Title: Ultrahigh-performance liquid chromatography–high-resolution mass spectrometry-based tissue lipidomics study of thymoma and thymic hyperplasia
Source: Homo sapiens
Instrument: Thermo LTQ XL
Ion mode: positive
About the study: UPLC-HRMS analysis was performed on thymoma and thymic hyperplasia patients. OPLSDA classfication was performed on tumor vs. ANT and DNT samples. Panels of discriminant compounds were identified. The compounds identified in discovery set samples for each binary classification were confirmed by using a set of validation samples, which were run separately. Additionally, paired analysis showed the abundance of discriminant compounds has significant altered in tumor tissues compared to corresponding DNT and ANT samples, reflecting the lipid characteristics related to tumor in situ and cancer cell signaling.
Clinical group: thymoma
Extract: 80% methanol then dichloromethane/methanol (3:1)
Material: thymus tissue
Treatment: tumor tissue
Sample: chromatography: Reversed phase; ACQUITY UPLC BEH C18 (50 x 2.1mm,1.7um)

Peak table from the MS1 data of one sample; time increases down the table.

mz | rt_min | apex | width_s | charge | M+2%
917.798 | 15.47 | 3.2e4 | 24 | - | -
830.662 | 15.48 | 2.4e4 | 10 | 1 | 17
864.765 | 15.50 | 7.0e4 | 21 | - | -
812.675 | 15.50 | 1.5e4 | 10 | - | -
522.560 | 15.53 | 9.0e4 | 10 | 1 | 4
916.796 | 15.53 | 5.2e4 | 23 | - | -
221.060 | 15.53 | 1.1e4 | 68 | - | -
533.526 | 15.55 | 7.7e4 | 9 | 1 | -
567.618 | 15.55 | 1.8e4 | 10 | 1 | -
724.643 | 15.55 | 1.7e4 | 10 | 1 | -
429.417 | 15.55 | 1.5e4 | 17 | - | -
942.810 | 15.55 | 1.3e4 | 24 | 1 | -
578.623 | 15.56 | 5.1e4 | 9 | 1 | 7
945.829 | 15.56 | 1.1e4 | 41 | - | -
750.659 | 15.63 | 2.0e4 | 13 | 1 | -
895.734 | 15.63 | 1.3e4 | 31 | - | -
116.143 | 15.64 | 6.9e4 | 89 | - | -
436.341 | 15.64 | 2.7e4 | 70 | - | -
115.123 | 15.64 | 2.6e4 | 61 | - | -
130.159 | 15.64 | 2.0e4 | 70 | - | -
250.956 | 15.66 | 3.5e4 | 78 | - | -
920.309 | 15.68 | 2.0e4 | 12 | 1 | 62
214.090 | 15.68 | 2.0e4 | 88 | - | -
871.736 | 15.69 | 1.1e4 | 10 | - | -
866.780 | 15.71 | 5.2e4 | 16 | 1 | 12
946.842 | 15.73 | 1.2e4 | 17 | 1 | -
920.827 | 15.74 | 5.0e4 | 16 | 1 | 16
919.815 | 15.74 | 3.8e4 | 34 | - | -
840.706 | 15.74 | 2.4e4 | 25 | - | -
743.614 | 15.74 | 1.8e4 | 11 | 1 | -
897.750 | 15.74 | 1.4e4 | 15 | 1 | -
500.518 | 15.74 | 1.3e4 | 9 | - | -
429.420 | 15.74 | 1.1e4 | 21 | - | -
759.589 | 15.76 | 1.2e4 | 8 | 1 | -
918.812 | 15.79 | 7.3e4 | 35 | - | -
769.630 | 15.79 | 2.1e4 | 13 | 1 | 27
785.605 | 15.82 | 2.0e4 | 12 | 1 | -
795.645 | 15.82 | 1.5e4 | 11 | 1 | -
821.662 | 15.84 | 1.6e4 | 10 | 1 | -
811.620 | 15.84 | 1.3e4 | 10 | 1 | -
